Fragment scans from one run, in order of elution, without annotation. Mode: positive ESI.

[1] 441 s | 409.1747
top (over 60%):
409.1714
mid (5 to 25%):
80.9478, 125.9894, 204.8590, 260.9866, 265.1703, 269.8066, 276.0605, 279.1293, 285.9910, 336.9755, 344.2039, 344.9358, 352.9039, 353.9744, 354.7357, 367.0225, 382.1534, 384.8586, 407.2141
low (up to 5%):
192.8845, 211.1336

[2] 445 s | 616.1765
top (over 60%):
616.1776
high (25 to 60%):
498.1490, 557.1611
mid (5 to 25%):
483.1250, 497.1411, 499.1512, 558.1648, 614.1804
low (up to 5%):
437.1964, 468.1027, 469.1150, 470.1155, 481.1169, 482.1253, 484.1309, 495.1475, 496.1472, 500.1527, 555.1630, 556.1694, 559.1687

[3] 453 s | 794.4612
top (over 60%):
264.2687, 380.2573
mid (5 to 25%):
119.0860, 247.2466, 265.2712, 266.2760, 362.2494, 381.2584, 437.1904
low (up to 5%):
135.0811, 184.0738, 262.2507, 283.2820, 335.1989, 363.2474, 415.2045, 438.1918, 455.1747, 616.1843

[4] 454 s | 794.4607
top (over 60%):
264.2679, 380.2552
mid (5 to 25%):
184.0742, 247.2437, 265.2746, 362.2445, 381.2598, 437.1945
low (up to 5%):
81.0725, 119.0874, 135.0796, 135.1159, 262.2547, 282.2771, 285.1134, 363.2705, 438.1967, 496.3218

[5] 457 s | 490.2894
top (over 60%):
431.2116, 490.2885
high (25 to 60%):
104.1062, 146.9821, 285.2403
mid (5 to 25%):
87.0474, 134.9390, 143.0877, 161.0905, 171.0680, 177.0297, 255.2001, 257.2377, 302.1906, 335.0134, 343.0950, 385.2733, 399.1881, 432.2256, 449.1206, 455.3069, 476.1884

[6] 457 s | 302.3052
top (over 60%):
302.3092
high (25 to 60%):
88.0770
mid (5 to 25%):
85.0274, 97.0651, 98.0688, 107.0895, 133.1013, 146.9998, 149.0120, 171.1149, 196.9153, 198.9534, 203.0251, 229.0018, 238.0959, 241.0712, 258.2774, 262.1154, 262.9853, 266.0138, 284.2903, 292.1281

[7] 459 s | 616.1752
top (over 60%):
557.1622, 616.1784
high (25 to 60%):
498.1500, 499.1539, 614.1688
mid (5 to 25%):
81.0691, 104.1096, 290.9265, 360.2586, 468.1018, 482.1189, 483.1255, 484.1406, 497.1432, 513.1219, 515.9326, 526.1540, 527.1584, 558.1749, 571.1807, 572.1523, 588.0447

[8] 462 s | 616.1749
top (over 60%):
616.1746
high (25 to 60%):
498.1485, 557.1600, 558.1671, 572.1521, 614.1570
mid (5 to 25%):
229.9208, 243.9404, 246.9254, 248.9793, 274.1141, 288.9275, 437.1948, 475.9947, 497.1375, 499.1479, 513.1357, 525.1227, 526.1395, 527.1420, 528.1370, 573.1528

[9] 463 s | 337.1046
top (over 60%):
337.1047
mid (5 to 25%):
79.0510, 107.0863, 126.0222, 136.9803, 139.0089, 141.0183, 151.0685, 160.9922, 174.8754, 204.0914, 207.0953, 207.1324, 228.9027, 264.0266, 273.9531, 283.0952, 301.0650, 316.9782, 320.9641, 335.1802, 335.2317

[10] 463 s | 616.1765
top (over 60%):
614.1579, 616.1765
high (25 to 60%):
498.1523, 557.1660, 572.1373
mid (5 to 25%):
228.9156, 352.9463, 393.2893, 437.1999, 456.0995, 470.1114, 477.9925, 485.1392, 497.1409, 499.1606, 500.1777, 512.1636, 513.1271, 526.1448, 528.1655, 558.1674, 573.1506

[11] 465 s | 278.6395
top (over 60%):
104.1084, 119.0859, 143.0150, 201.0428, 219.0343
high (25 to 60%):
121.1047, 125.0018, 130.0685, 135.0444, 135.1124, 145.1017, 153.0432, 169.1207, 170.8943, 171.0297, 179.9980, 184.0733, 205.1266, 209.0222, 224.1032, 261.2215, 267.1374

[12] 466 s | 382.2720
top (over 60%):
264.2691, 284.2973
high (25 to 60%):
266.2839, 382.2712
mid (5 to 25%):
247.2387, 265.2772, 285.2986, 364.2620
low (up to 5%):
82.0647, 95.0853, 97.0998, 109.0987, 162.9468, 173.0250, 179.0352, 262.2557, 282.1853, 291.0268, 291.1368, 323.3557, 362.2440, 367.2993

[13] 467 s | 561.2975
top (over 60%):
104.1075
high (25 to 60%):
146.9822, 505.2296, 561.2953
mid (5 to 25%):
95.0887, 184.0723, 359.1941, 477.1645, 506.2330, 531.7626
low (up to 5%):
141.0736, 158.1315, 233.0710, 258.1116, 283.1374, 318.9455, 355.1201, 359.2545, 381.2287, 461.2168, 499.7448, 551.0307

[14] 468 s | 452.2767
top (over 60%):
104.1079, 184.0738, 311.2610, 452.2760
high (25 to 60%):
125.0006
mid (5 to 25%):
86.0965, 99.1148, 105.1106, 111.0884, 132.0192, 197.1319, 221.0881, 312.2555, 331.2105, 336.1124, 341.0389, 392.9478, 406.9199, 408.6884, 434.2697, 443.0500, 450.2289

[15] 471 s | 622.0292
top (over 60%):
361.2733, 622.0289
high (25 to 60%):
362.2767
mid (5 to 25%):
81.0714, 119.0853, 133.1034, 227.9240, 228.9100, 331.9545, 363.2848, 540.0095
low (up to 5%):
91.0545, 95.0856, 129.0528, 131.0851, 171.1191, 245.9361, 267.9406, 290.9302, 413.9732, 475.9886, 558.0180

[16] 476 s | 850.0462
top (over 60%):
808.0007
mid (5 to 25%):
104.1064, 175.9865, 184.0761, 225.9276, 227.9237, 228.9117, 245.9373, 248.9142, 319.9234, 437.1956, 459.2695, 471.9724, 514.6530, 516.2415, 537.6169, 544.9625, 563.9684, 675.9621, 808.9968, 809.9944, 850.0505

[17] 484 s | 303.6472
top (over 60%):
184.0718, 284.2950
high (25 to 60%):
86.0982, 104.1100, 125.0008, 254.2852
mid (5 to 25%):
88.0420, 109.1045, 110.1055, 112.9930, 118.9216, 120.9265, 126.0013, 136.9314, 158.0391, 163.9483, 180.9537, 181.0273, 240.0983, 266.2834, 267.1355, 285.2948

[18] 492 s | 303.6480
top (over 60%):
86.0985, 104.1081, 112.9932, 184.0757, 212.2397
high (25 to 60%):
79.0555, 91.0556, 125.0006, 128.0673, 133.0951, 136.9333, 162.9465, 185.0141, 198.9597, 199.1733, 210.8960, 228.9813, 240.0986
mid (5 to 25%):
106.1105, 167.0695, 236.9885, 265.1009

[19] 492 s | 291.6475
top (over 60%):
104.1087, 184.0760, 240.1012
high (25 to 60%):
81.0720, 83.0942, 86.0974, 118.9225, 125.0003, 131.0013, 136.9300, 154.9429, 162.9430, 165.1108, 166.0561, 167.0520, 185.0742, 192.9573, 199.0826, 231.0290, 233.1037, 249.1169
mid (5 to 25%):
249.0721

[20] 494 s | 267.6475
top (over 60%):
184.0736, 240.1012
high (25 to 60%):
86.0978, 112.9917, 125.0003
mid (5 to 25%):
104.1084, 118.9217, 131.0031, 135.9233, 136.9320, 154.9397, 162.9461, 166.0639, 180.9581, 181.0291, 185.0798, 216.9794, 241.0999
low (up to 5%):
86.9766, 95.0866, 198.9686, 249.1483

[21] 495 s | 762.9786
top (over 60%):
184.0746, 762.9803
high (25 to 60%):
86.0982, 104.1079, 518.3234
mid (5 to 25%):
125.0018, 146.9831, 162.9467, 185.0751, 240.0998, 313.2757, 359.1887, 459.2420, 478.2660, 478.3331, 496.3342, 515.3191, 515.8049, 519.3285, 520.3339, 759.5722, 760.5801

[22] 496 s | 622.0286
top (over 60%):
622.0294
high (25 to 60%):
363.2898
mid (5 to 25%):
105.0711, 155.0116, 364.2948, 540.0060
low (up to 5%):
95.0873, 98.9846, 133.1008, 184.0695, 227.9220, 248.9178, 267.9416, 269.9349, 289.9422, 311.9520, 317.0631, 335.0734, 393.9737, 451.3031, 558.0127, 605.3107

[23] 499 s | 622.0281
top (over 60%):
622.0266
mid (5 to 25%):
317.0629, 363.2892, 364.2919, 413.9762, 540.0037
low (up to 5%):
109.0268, 155.0124, 184.0762, 185.9490, 210.9182, 229.9172, 232.9288, 247.9302, 269.9406, 271.2466, 289.2480, 289.9415, 365.2962, 393.9678, 477.9939, 492.2328

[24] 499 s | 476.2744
top (over 60%):
433.2313, 476.2719
mid (5 to 25%):
120.9648, 136.9328, 195.0034, 308.9406, 313.2746, 314.2773, 415.2219, 434.2372
low (up to 5%):
119.0876, 154.9380, 192.9568, 223.0200, 270.9320, 306.1870, 337.2729, 353.2684, 435.2408, 449.2021, 467.2043, 468.2087

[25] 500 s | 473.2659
top (over 60%):
433.2327
high (25 to 60%):
136.9314, 313.2712
mid (5 to 25%):
155.0880, 192.9558, 195.0007, 209.0758, 228.9757, 275.1331, 281.1396, 305.1671, 308.9434, 314.2826, 335.2525, 353.2679, 411.1801, 415.2236, 434.2411, 442.7380, 449.1972, 456.2875, 467.2060

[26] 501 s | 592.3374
top (over 60%):
104.1080, 592.3368
high (25 to 60%):
533.2641
mid (5 to 25%):
86.0946, 146.9807, 534.2665
low (up to 5%):
103.0768, 105.1112, 123.1127, 124.9997, 176.9936, 184.0711, 221.0301, 221.0587, 238.0848, 313.0376, 325.0372, 340.0996, 356.1833, 387.3057, 533.1524, 549.2624

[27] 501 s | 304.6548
top (over 60%):
104.1080, 184.0745
high (25 to 60%):
99.1191, 112.9897, 240.1008
mid (5 to 25%):
91.0581, 121.0989, 136.9389, 137.1208, 147.8850, 154.9353, 162.9456, 180.8709, 180.9559, 201.9758, 245.1163, 250.0886, 253.9609, 254.9956, 269.1085, 277.1288, 295.1766

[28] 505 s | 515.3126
top (over 60%):
104.1077, 459.2484, 515.3128
mid (5 to 25%):
86.0979, 146.9814, 162.9466, 180.9588, 184.0747, 313.2738, 460.2514, 478.3314, 485.7798
low (up to 5%):
105.1111, 125.0015, 136.9303, 192.9574, 198.9681, 314.2780, 359.1848, 475.2185, 479.3365, 486.2777

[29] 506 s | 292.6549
top (over 60%):
184.0740
high (25 to 60%):
112.9935
mid (5 to 25%):
86.0979, 104.1064, 118.9212, 124.9982, 131.0026, 136.9330, 139.0383, 158.0394, 162.9487, 167.0401, 180.9592, 192.9593, 210.9714, 216.9794, 228.9807, 240.1021, 247.0915, 272.9952, 277.1554, 291.0083

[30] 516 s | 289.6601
top (over 60%):
104.1062, 184.0753, 240.1017, 256.0005
high (25 to 60%):
95.0850, 214.9420, 237.9930, 252.9563
mid (5 to 25%):
93.0731, 112.9916, 137.0126, 166.0270, 170.9155, 181.0255, 188.9225, 194.0371, 196.9269, 224.1076, 239.0047, 241.1012, 257.0093, 277.1572

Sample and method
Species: Mus musculus
MS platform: maXis 4G
Preparation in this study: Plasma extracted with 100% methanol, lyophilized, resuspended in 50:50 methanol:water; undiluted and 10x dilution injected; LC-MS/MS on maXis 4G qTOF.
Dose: undiluted
Extract: methanol
Material: peripheral blood plasma
Setting: germ-free
Project: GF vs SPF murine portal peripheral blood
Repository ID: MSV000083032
